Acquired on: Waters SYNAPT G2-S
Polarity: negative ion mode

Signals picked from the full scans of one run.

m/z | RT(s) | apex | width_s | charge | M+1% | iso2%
272.959 | 33 | 2.3e5 | 7 | - | - | -
158.978 | 33 | 6.0e4 | 6 | 1 | 12 | 11
114.988 | 33 | 1.4e4 | 9 | 1 | 15 | -
288.937 | 33 | 9.5e3 | 4 | - | - | -
164.935 | 35 | 2.9e4 | 5 | - | - | -
232.922 | 35 | 6.0e3 | 6 | - | - | -
193.035 | 37 | 9.1e3 | 3 | - | - | -
124.007 | 38 | 4.7e4 | 5 | 1 | 3 | 4
135.029 | 39 | 1.0e4 | 4 | - | - | -
195.051 | 40 | 2.0e5 | 4 | 1 | 5 | 1
179.056 | 40 | 5.9e4 | 4 | 1 | 7 | -
351.057 | 40 | 2.0e4 | 4 | 1 | 12 | -
157.036 | 40 | 1.4e4 | 4 | - | - | -
161.045 | 40 | 1.3e4 | 4 | - | - | -
466.125 | 40 | 1.3e4 | 3 | - | - | -
191.056 | 40 | 1.2e4 | 4 | - | - | -
223.046 | 40 | 1.1e4 | 7 | - | - | -
177.040 | 40 | 9.4e3 | 5 | - | - | -
165.040 | 40 | 9.3e3 | 5 | - | - | -
665.217 | 40 | 7.1e3 | 4 | - | - | -
300.040 | 40 | 5.9e3 | 4 | - | - | -
377.086 | 41 | 4.2e5 | 4 | 1 | 9 | 28
439.086 | 41 | 8.4e4 | 4 | 1 | 11 | -
341.109 | 41 | 6.7e4 | 4 | 1 | 10 | -
149.045 | 41 | 4.1e4 | 4 | - | - | -
539.140 | 41 | 4.1e4 | 4 | 1 | 16 | 32
701.194 | 41 | 2.4e4 | 4 | 1 | 22 | 34
601.139 | 41 | 1.4e4 | 4 | 1 | 21 | -
763.193 | 41 | 9.1e3 | 4 | - | - | -
209.030 | 41 | 8.1e3 | 4 | - | - | -
387.115 | 41 | 6.8e3 | 5 | - | - | -
173.009 | 42 | 9.9e4 | 4 | 1 | 5 | -
154.998 | 42 | 2.1e4 | 4 | - | - | -
508.136 | 42 | 9.3e3 | 3 | - | - | -
117.019 | 42 | 6.2e3 | 4 | - | - | -
486.147 | 42 | 5.7e3 | 4 | - | - | -
273.029 | 42 | 5.2e3 | 4 | 1 | 10 | -
166.018 | 43 | 2.4e5 | 5 | 1 | 4 | 3
133.014 | 43 | 3.6e4 | 3 | - | - | -
115.003 | 43 | 1.7e4 | 5 | 1 | 7 | -
149.009 | 43 | 1.4e4 | 4 | - | - | -
369.104 | 43 | 1.1e4 | 5 | - | - | -
224.023 | 44 | 3.8e4 | 5 | 1 | 8 | 5
196.028 | 44 | 3.5e4 | 4 | - | - | -
145.014 | 44 | 3.3e4 | 5 | - | - | -
124.007 | 44 | 2.8e4 | 6 | - | - | -
101.024 | 44 | 1.7e4 | 5 | 1 | 5 | -
187.072 | 46 | 1.6e4 | 4 | - | - | -
254.982 | 47 | 3.7e5 | 5 | 1 | 5 | -
175.025 | 47 | 6.6e4 | 5 | 1 | 6 | -
424.050 | 47 | 6.2e3 | 5 | - | - | -
405.029 | 48 | 2.6e4 | 8 | 1 | 13 | 4
130.998 | 48 | 9.1e3 | 5 | - | - | -
1181.353 | 48 | 8.1e3 | 4 | 1 | 44 | 16
383.048 | 48 | 7.8e3 | 5 | 1 | 15 | -
421.003 | 48 | 7.3e3 | 6 | 1 | 17 | 16
191.020 | 49 | 1.6e6 | 5 | 1 | 5 | 1
111.008 | 49 | 7.4e5 | 5 | 1 | 4 | -
129.019 | 49 | 4.1e4 | 6 | - | - | -
435.959 | 49 | 5.9e3 | 5 | 1 | 15 | -
243.063 | 51 | 4.1e4 | 3 | 1 | 8 | -
467.092 | 51 | 2.1e4 | 4 | 1 | 18 | -
147.030 | 51 | 1.8e4 | 7 | 1 | 5 | -
153.030 | 51 | 1.8e4 | 3 | - | - | -
167.021 | 53 | 1.5e5 | 4 | - | - | -
323.029 | 53 | 2.1e4 | 3 | - | - | -
305.018 | 53 | 1.5e4 | 4 | - | - | -
362.051 | 53 | 9.2e3 | 3 | - | - | -
473.047 | 53 | 8.3e3 | 3 | - | - | -
211.001 | 53 | 7.3e3 | 3 | - | - | -
199.025 | 53 | 7.1e3 | 3 | - | - | -
111.020 | 53 | 6.9e3 | 4 | - | - | -
210.044 | 53 | 6.8e3 | 4 | - | - | -
428.045 | 53 | 6.4e3 | 5 | 1 | 18 | 19
257.114 | 53 | 5.5e3 | 4 | 1 | 16 | -
203.997 | 54 | 3.4e4 | 3 | - | - | -
351.057 | 54 | 2.6e4 | 6 | 1 | 13 | -
369.104 | 54 | 1.7e4 | 3 | 1 | 13 | -
424.050 | 54 | 1.5e4 | 5 | 1 | 19 | -
217.035 | 54 | 1.2e4 | 3 | - | - | -
177.040 | 54 | 7.3e3 | 5 | - | - | -
155.035 | 54 | 6.3e3 | 3 | - | - | -
128.035 | 54 | 5.9e3 | 7 | - | - | -
293.034 | 55 | 2.7e4 | 5 | 1 | 11 | -
249.008 | 55 | 2.2e4 | 5 | - | - | -
343.079 | 55 | 1.9e4 | 5 | 1 | 14 | -
238.039 | 55 | 1.4e4 | 4 | - | - | -
247.003 | 55 | 7.3e3 | 5 | - | - | -
129.019 | 57 | 5.4e4 | 6 | 1 | 5 | -
328.045 | 57 | 8.0e3 | 4 | - | - | -
264.001 | 57 | 7.1e3 | 4 | - | - | -
173.009 | 58 | 5.6e4 | 7 | 1 | 6 | -
369.008 | 58 | 5.2e3 | 4 | 1 | 14 | -
159.030 | 60 | 1.9e4 | 7 | 1 | 6 | -
245.013 | 60 | 7.2e3 | 4 | - | - | -
344.041 | 61 | 4.9e4 | 4 | 1 | 10 | 2
689.090 | 61 | 1.8e4 | 4 | - | - | -
518.057 | 61 | 8.8e3 | 3 | - | - | -
204.981 | 61 | 8.6e3 | 11 | 1 | 6 | 5
220.976 | 61 | 8.3e3 | 3 | - | - | -
115.040 | 61 | 7.2e3 | 6 | 1 | 6 | -
611.046 | 61 | 6.9e3 | 4 | 1 | 20 | -
150.042 | 61 | 5.3e3 | 3 | - | - | -
249.007 | 62 | 4.3e4 | 4 | 1 | 8 | 5
236.971 | 63 | 1.7e4 | 3 | - | - | -
188.056 | 63 | 8.0e3 | 12 | 1 | 10 | -
285.062 | 63 | 6.6e3 | 3 | - | - | -
359.099 | 64 | 1.1e4 | 4 | 1 | 16 | -
189.040 | 64 | 6.1e3 | 4 | - | - | -
222.992 | 65 | 9.0e4 | 3 | - | - | -
125.024 | 65 | 9.2e3 | 6 | - | - | -
330.084 | 65 | 8.1e3 | 5 | 1 | 15 | -
260.023 | 66 | 1.3e5 | 4 | 1 | 8 | 3
157.014 | 66 | 3.6e4 | 6 | 1 | 6 | -
205.035 | 66 | 3.3e4 | 4 | 1 | 6 | -
175.025 | 66 | 2.5e4 | 6 | 1 | 5 | 1
282.006 | 66 | 6.0e3 | 4 | - | - | -
269.126 | 68 | 5.7e4 | 5 | - | - | -
147.030 | 68 | 4.3e4 | 5 | 1 | 5 | 1
258.044 | 68 | 1.4e4 | 4 | - | - | -
245.114 | 68 | 1.3e4 | 4 | - | - | -
117.019 | 68 | 1.1e4 | 5 | - | - | -
174.077 | 68 | 6.2e3 | 4 | - | - | -
354.084 | 68 | 6.0e3 | 5 | - | - | -
319.067 | 68 | 5.8e3 | 4 | - | - | -
317.052 | 68 | 5.5e3 | 5 | - | - | -
581.174 | 68 | 5.5e3 | 5 | 1 | 26 | -
263.023 | 70 | 7.2e4 | 4 | 1 | 8 | 4
303.029 | 70 | 2.3e4 | 3 | 1 | 11 | -
481.071 | 70 | 6.2e3 | 4 | 1 | 20 | -
524.114 | 72 | 7.7e3 | 3 | 1 | 24 | -
192.981 | 72 | 5.4e3 | 4 | - | - | -
267.109 | 73 | 7.4e3 | 3 | - | - | -
381.014 | 74 | 4.8e4 | 4 | 1 | 11 | 6
265.119 | 74 | 4.6e4 | 3 | 1 | 13 | -
359.074 | 74 | 2.1e4 | 3 | 1 | 13 | 3
173.009 | 74 | 1.2e4 | 8 | 1 | 7 | 3
440.085 | 74 | 7.7e3 | 4 | - | - | -
301.057 | 74 | 7.1e3 | 4 | - | - | -
565.082 | 75 | 1.1e4 | 4 | 1 | 23 | -
389.110 | 75 | 6.5e3 | 4 | - | - | -
279.996 | 76 | 2.3e5 | 4 | 1 | 7 | 6
200.002 | 76 | 1.7e4 | 4 | - | - | -
227.067 | 76 | 6.4e3 | 3 | - | - | -
324.073 | 77 | 5.9e4 | 4 | 1 | 14 | 2
161.045 | 77 | 4.0e4 | 5 | 1 | 7 | -
218.997 | 77 | 2.4e4 | 7 | 1 | 7 | 5
426.038 | 77 | 7.1e3 | 5 | - | - | -
320.936 | 77 | 6.4e3 | 8 | 1 | 9 | 10
143.035 | 77 | 6.4e3 | 5 | - | - | -
344.040 | 79 | 1.2e4 | 4 | - | - | -
263.078 | 79 | 9.7e3 | 6 | 1 | 11 | -
244.999 | 79 | 5.6e3 | 15 | 1 | 9 | -
282.085 | 80 | 1.4e4 | 3 | - | - | -
479.084 | 80 | 5.4e3 | 5 | - | - | -
328.046 | 81 | 6.1e4 | 4 | 1 | 10 | -
275.023 | 81 | 5.9e4 | 3 | 1 | 11 | -
267.074 | 81 | 4.7e4 | 3 | 1 | 11 | -
188.002 | 82 | 1.2e5 | 4 | 1 | 5 | -
174.077 | 82 | 9.4e3 | 4 | - | - | -
204.981 | 83 | 7.5e5 | 4 | 1 | 5 | 3
125.024 | 83 | 5.9e4 | 4 | 1 | 6 | -
234.992 | 84 | 1.7e4 | 4 | - | - | -
252.055 | 84 | 8.6e3 | 5 | - | - | -
319.067 | 85 | 8.6e4 | 4 | 1 | 11 | 3
358.078 | 85 | 9.4e3 | 5 | 1 | 17 | -
215.104 | 86 | 7.3e4 | 3 | 1 | 9 | -
205.036 | 86 | 1.3e4 | 5 | 1 | 6 | -
173.093 | 86 | 8.9e3 | 4 | - | - | -
182.046 | 87 | 3.5e4 | 5 | - | - | -
138.056 | 87 | 1.8e4 | 5 | - | - | -
413.110 | 87 | 1.3e4 | 5 | 1 | 19 | -
263.023 | 87 | 7.4e3 | 5 | - | - | -
395.030 | 88 | 7.3e4 | 5 | - | - | -
170.046 | 88 | 5.8e3 | 5 | - | - | -
204.981 | 90 | 6.4e4 | 8 | 1 | 6 | 3
194.049 | 90 | 3.3e4 | 5 | 1 | 8 | -
174.077 | 90 | 7.0e3 | 5 | - | - | -
329.088 | 91 | 9.0e3 | 5 | - | - | -
479.084 | 91 | 6.6e3 | 6 | 1 | 20 | -
463.111 | 92 | 1.1e5 | 4 | 1 | 15 | 3
230.115 | 93 | 2.1e4 | 4 | - | - | -
277.002 | 93 | 1.8e4 | 5 | - | - | -
187.109 | 93 | 7.2e3 | 4 | - | - | -
258.992 | 94 | 1.8e5 | 6 | 1 | 8 | 3
280.974 | 94 | 7.8e3 | 6 | 1 | 11 | 8
187.007 | 94 | 7.7e3 | 6 | 1 | 10 | -
215.002 | 94 | 6.8e3 | 6 | - | - | -
142.051 | 94 | 5.5e3 | 4 | - | - | -
218.997 | 95 | 4.8e4 | 4 | 1 | 8 | 4
338.092 | 96 | 1.1e4 | 5 | 1 | 16 | -
202.072 | 97 | 6.2e4 | 3 | - | - | -
283.069 | 97 | 5.9e4 | 3 | - | - | -
325.108 | 97 | 3.5e4 | 4 | - | - | -
211.038 | 97 | 1.2e4 | 4 | - | - | -
246.992 | 97 | 1.0e4 | 4 | - | - | -
252.055 | 97 | 8.3e3 | 4 | - | - | -
315.073 | 97 | 6.2e3 | 4 | - | - | -
263.023 | 98 | 9.9e3 | 5 | - | - | -
206.049 | 99 | 1.8e4 | 4 | - | - | -
147.066 | 99 | 1.3e4 | 5 | - | - | -
264.055 | 99 | 1.1e4 | 4 | - | - | -
270.110 | 99 | 7.9e3 | 5 | - | - | -
215.104 | 101 | 8.0e4 | 5 | - | - | -
131.035 | 101 | 1.1e4 | 4 | - | - | -
173.093 | 101 | 1.0e4 | 4 | - | - | -
281.124 | 101 | 7.0e3 | 5 | - | - | -
301.057 | 102 | 9.4e5 | 6 | 1 | 9 | 1
603.123 | 102 | 7.8e4 | 3 | 1 | 22 | -
227.997 | 102 | 3.7e4 | 3 | - | - | -
283.141 | 102 | 6.0e3 | 5 | - | - | -
381.014 | 103 | 2.2e5 | 4 | - | - | -
204.981 | 103 | 2.9e4 | 4 | 1 | 6 | -
232.976 | 103 | 2.7e4 | 4 | - | - | -
203.002 | 103 | 2.1e4 | 7 | - | - | -
125.024 | 103 | 1.7e4 | 4 | - | - | -
331.067 | 103 | 9.9e3 | 4 | - | - | -
411.110 | 103 | 9.6e3 | 6 | - | - | -
323.039 | 103 | 7.6e3 | 4 | - | - | -
142.051 | 104 | 1.2e4 | 3 | - | - | -
471.164 | 104 | 7.3e3 | 4 | - | - | -
241.084 | 104 | 7.0e3 | 5 | - | - | -
380.063 | 105 | 3.4e5 | 3 | 1 | 13 | 2
113.024 | 105 | 4.6e4 | 4 | 1 | 4 | -
477.126 | 105 | 2.2e4 | 3 | - | - | -
175.025 | 105 | 2.1e4 | 6 | 1 | 5 | 22
246.992 | 105 | 1.1e4 | 4 | - | - | -
235.082 | 105 | 9.3e3 | 3 | - | - | -
204.031 | 105 | 8.7e3 | 3 | - | - | -
305.082 | 105 | 8.7e3 | 5 | 1 | 18 | -
386.121 | 105 | 7.8e3 | 5 | - | - | -
294.066 | 105 | 6.2e3 | 4 | 1 | 13 | -
263.023 | 106 | 1.3e5 | 4 | 1 | 8 | 5
229.119 | 106 | 3.3e4 | 4 | - | - | -
220.976 | 106 | 1.4e4 | 3 | - | - | -
188.093 | 106 | 1.3e4 | 5 | 1 | 10 | -
466.061 | 106 | 7.0e3 | 3 | - | - | -
652.126 | 106 | 6.2e3 | 5 | - | - | -
359.062 | 106 | 5.7e3 | 8 | 1 | 15 | -
274.003 | 107 | 1.0e5 | 3 | - | - | -
259.130 | 107 | 1.5e4 | 5 | - | - | -
183.030 | 107 | 7.1e3 | 4 | - | - | -
413.110 | 107 | 5.7e3 | 4 | - | - | -
329.052 | 107 | 5.6e3 | 4 | - | - | -
365.019 | 108 | 1.8e5 | 3 | 1 | 10 | -
161.045 | 108 | 4.8e4 | 4 | - | - | -
144.066 | 108 | 3.3e4 | 4 | - | - | -
188.986 | 108 | 2.4e4 | 4 | - | - | -
206.997 | 108 | 2.2e4 | 3 | - | - | -
401.110 | 108 | 2.0e4 | 3 | - | - | -
287.125 | 108 | 1.7e4 | 5 | - | - | -
220.065 | 108 | 1.6e4 | 3 | - | - | -
509.103 | 108 | 1.2e4 | 3 | - | - | -
337.029 | 108 | 1.1e4 | 4 | - | - | -
285.061 | 108 | 7.7e3 | 6 | 1 | 14 | -
101.024 | 108 | 6.5e3 | 4 | - | - | -
343.104 | 108 | 5.5e3 | 4 | - | - | -
271.130 | 108 | 5.5e3 | 7 | - | - | -
357.083 | 109 | 1.8e5 | 4 | 1 | 13 | -
239.997 | 109 | 1.1e5 | 4 | 1 | 8 | -
295.132 | 109 | 8.7e4 | 3 | 1 | 13 | -
214.072 | 109 | 4.6e4 | 7 | - | - | -
255.051 | 109 | 2.8e4 | 6 | - | - | -
263.077 | 109 | 2.5e4 | 4 | 1 | 12 | 21
449.095 | 109 | 5.2e3 | 3 | - | - | -
277.039 | 109 | 5.2e3 | 5 | - | - | -
218.103 | 110 | 1.2e5 | 6 | - | - | -
232.976 | 110 | 9.5e4 | 5 | 1 | 7 | 4
242.013 | 110 | 2.3e4 | 4 | - | - | -
153.019 | 110 | 1.9e4 | 6 | 1 | 7 | -
277.002 | 110 | 7.9e3 | 6 | - | - | -
258.044 | 110 | 7.9e3 | 6 | - | - | -
249.008 | 110 | 7.0e3 | 10 | - | - | -
200.002 | 110 | 6.7e3 | 7 | - | - | -
227.997 | 110 | 6.6e3 | 4 | - | - | -
279.109 | 110 | 6.2e3 | 5 | - | - | -
313.092 | 110 | 5.4e3 | 6 | - | - | -
315.072 | 112 | 6.3e4 | 7 | - | - | -
233.013 | 112 | 5.7e4 | 6 | 1 | 8 | 3
303.072 | 112 | 2.0e4 | 5 | 1 | 13 | -
218.997 | 112 | 1.7e4 | 5 | - | - | -
128.035 | 112 | 1.0e4 | 7 | - | - | -
305.034 | 112 | 9.3e3 | 5 | - | - | -
194.046 | 112 | 5.8e3 | 10 | - | - | -
261.007 | 113 | 8.8e5 | 5 | 1 | 7 | 4
246.992 | 113 | 4.2e5 | 5 | 1 | 6 | 3
167.035 | 113 | 4.9e4 | 5 | 1 | 8 | -
137.061 | 113 | 2.0e4 | 4 | - | - | -
203.002 | 113 | 1.8e4 | 5 | - | - | -
328.068 | 113 | 1.0e4 | 5 | - | - | -
123.045 | 113 | 9.9e3 | 5 | - | - | -
152.011 | 113 | 9.9e3 | 7 | - | - | -
308.081 | 114 | 1.1e5 | 4 | - | - | -
160.040 | 114 | 4.0e4 | 4 | - | - | -
204.030 | 114 | 3.5e4 | 4 | - | - | -
278.070 | 114 | 5.9e3 | 6 | - | - | -
230.997 | 115 | 2.5e6 | 3 | - | - | -
204.981 | 115 | 6.3e5 | 3 | 1 | 5 | 3
151.040 | 115 | 1.5e5 | 3 | 1 | 6 | -
232.994 | 115 | 8.4e4 | 4 | - | - | -
125.024 | 115 | 4.8e4 | 4 | 1 | 6 | -
272.060 | 115 | 2.9e4 | 3 | - | - | -
276.055 | 115 | 1.7e4 | 3 | - | - | -
107.050 | 115 | 7.5e3 | 4 | - | - | -
216.981 | 116 | 1.3e5 | 4 | 1 | 6 | 3
302.034 | 116 | 1.1e5 | 4 | 1 | 10 | -
258.992 | 116 | 5.1e4 | 4 | 1 | 9 | 3
345.040 | 116 | 1.5e4 | 3 | - | - | -
222.077 | 116 | 1.1e4 | 5 | - | - | -
137.024 | 116 | 1.0e4 | 4 | - | - | -
285.058 | 116 | 1.0e4 | 4 | - | - | -
323.074 | 116 | 9.4e3 | 3 | - | - | -
407.066 | 116 | 9.2e3 | 4 | 1 | 19 | -
409.081 | 116 | 9.0e3 | 4 | - | - | -
179.035 | 116 | 6.2e3 | 4 | - | - | -
274.039 | 116 | 6.2e3 | 4 | - | - | -
270.008 | 116 | 5.7e3 | 4 | - | - | -
286.003 | 117 | 1.8e5 | 3 | 1 | 8 | 4
315.072 | 117 | 4.0e4 | 4 | - | - | -
238.075 | 117 | 2.8e4 | 4 | - | - | -
162.056 | 117 | 1.0e4 | 4 | - | - | -
206.046 | 117 | 9.7e3 | 4 | - | - | -
308.118 | 117 | 9.6e3 | 3 | - | - | -
421.046 | 117 | 7.5e3 | 4 | 1 | 19 | -
455.070 | 117 | 7.3e3 | 6 | - | - | -
152.035 | 117 | 6.7e3 | 6 | - | - | -
284.125 | 117 | 5.7e3 | 4 | - | - | -
181.050 | 118 | 1.8e4 | 4 | 1 | 12 | -
371.099 | 118 | 1.4e4 | 5 | - | - | -
264.091 | 118 | 6.2e3 | 4 | - | - | -
188.986 | 119 | 1.9e6 | 4 | 1 | 5 | 3
109.029 | 119 | 2.1e5 | 4 | 1 | 4 | -
329.031 | 119 | 5.2e4 | 3 | - | - | -
187.007 | 119 | 1.5e4 | 4 | 1 | 8 | 25
304.050 | 119 | 1.2e4 | 4 | - | - | -
144.045 | 120 | 4.2e4 | 4 | 1 | 10 | -
372.094 | 120 | 1.2e4 | 7 | - | - | -
303.062 | 120 | 1.0e4 | 4 | - | - | -
335.135 | 120 | 9.4e3 | 5 | 1 | 13 | -
223.062 | 120 | 8.6e3 | 5 | - | - | -
279.102 | 121 | 8.5e4 | 4 | - | - | -
433.115 | 121 | 4.9e4 | 4 | - | - | -
300.019 | 121 | 1.8e4 | 7 | - | - | -
188.035 | 121 | 1.0e4 | 4 | - | - | -
301.057 | 121 | 1.0e4 | 4 | - | - | -
303.018 | 121 | 1.0e4 | 5 | - | - | -
379.034 | 121 | 7.0e3 | 4 | - | - | -
509.041 | 121 | 5.5e3 | 6 | 1 | 25 | -
227.997 | 121 | 5.2e3 | 5 | - | - | -
285.062 | 123 | 1.0e5 | 5 | - | - | -
278.107 | 123 | 3.8e4 | 4 | - | - | -
621.111 | 123 | 2.0e4 | 5 | 1 | 24 | 8
156.066 | 123 | 1.6e4 | 6 | - | - | -
355.067 | 123 | 1.1e4 | 5 | 1 | 19 | -
222.077 | 123 | 9.7e3 | 5 | - | - | -
380.063 | 123 | 8.4e3 | 6 | - | - | -
313.057 | 123 | 6.2e3 | 6 | - | - | -
191.020 | 123 | 5.8e3 | 5 | - | - | -
204.981 | 124 | 1.1e5 | 6 | 1 | 5 | 4
247.028 | 124 | 4.1e4 | 5 | 1 | 8 | -
163.040 | 124 | 3.8e4 | 5 | 1 | 10 | -
175.025 | 124 | 2.8e4 | 6 | 1 | 6 | 6
113.024 | 124 | 2.0e4 | 6 | - | - | -
350.128 | 124 | 1.3e4 | 5 | - | - | -
125.024 | 124 | 9.5e3 | 6 | - | - | -
212.002 | 124 | 8.8e3 | 5 | - | - | -
365.146 | 124 | 8.4e3 | 5 | - | - | -
329.088 | 124 | 6.4e3 | 5 | - | - | -
273.008 | 125 | 2.7e5 | 4 | 1 | 8 | 2
336.073 | 125 | 2.3e5 | 3 | 1 | 12 | -
193.050 | 125 | 5.8e4 | 4 | 1 | 9 | -
160.040 | 125 | 5.3e4 | 4 | 1 | 10 | -
293.123 | 125 | 1.3e4 | 7 | - | - | -
292.086 | 125 | 1.2e4 | 5 | 1 | 10 | -
293.016 | 125 | 9.7e3 | 7 | - | - | -
281.061 | 125 | 9.0e3 | 3 | - | - | -
134.037 | 125 | 7.7e3 | 3 | - | - | -
178.027 | 125 | 5.9e3 | 3 | - | - | -
172.991 | 126 | 5.2e5 | 4 | 1 | 5 | 3
275.023 | 126 | 9.4e4 | 5 | 1 | 9 | 4
258.992 | 126 | 6.8e4 | 4 | 1 | 8 | 4
179.035 | 126 | 1.5e4 | 4 | 1 | 12 | -
233.013 | 126 | 6.1e3 | 5 | - | - | -
341.088 | 127 | 5.0e4 | 3 | 1 | 14 | -
158.082 | 127 | 4.9e4 | 4 | 1 | 6 | -
175.061 | 127 | 3.3e4 | 3 | - | - | -
206.046 | 127 | 1.6e4 | 3 | - | - | -
162.056 | 127 | 1.3e4 | 4 | - | - | -
582.091 | 127 | 9.9e3 | 3 | 1 | 28 | -
294.102 | 128 | 2.2e4 | 3 | 1 | 12 | -
239.997 | 128 | 1.6e4 | 3 | 1 | 10 | -
455.070 | 128 | 9.7e3 | 4 | - | - | -
165.056 | 129 | 2.0e5 | 5 | 1 | 7 | 1
513.016 | 129 | 3.5e4 | 5 | 1 | 19 | 12
121.065 | 129 | 3.3e4 | 5 | 1 | 7 | -
119.050 | 129 | 1.1e4 | 7 | 1 | 8 | -
291.103 | 129 | 1.1e4 | 3 | - | - | -
245.480 | 129 | 9.6e3 | 4 | - | - | -
528.988 | 129 | 7.0e3 | 7 | 1 | 21 | 19
245.013 | 130 | 7.5e6 | 7 | 1 | 7 | 4
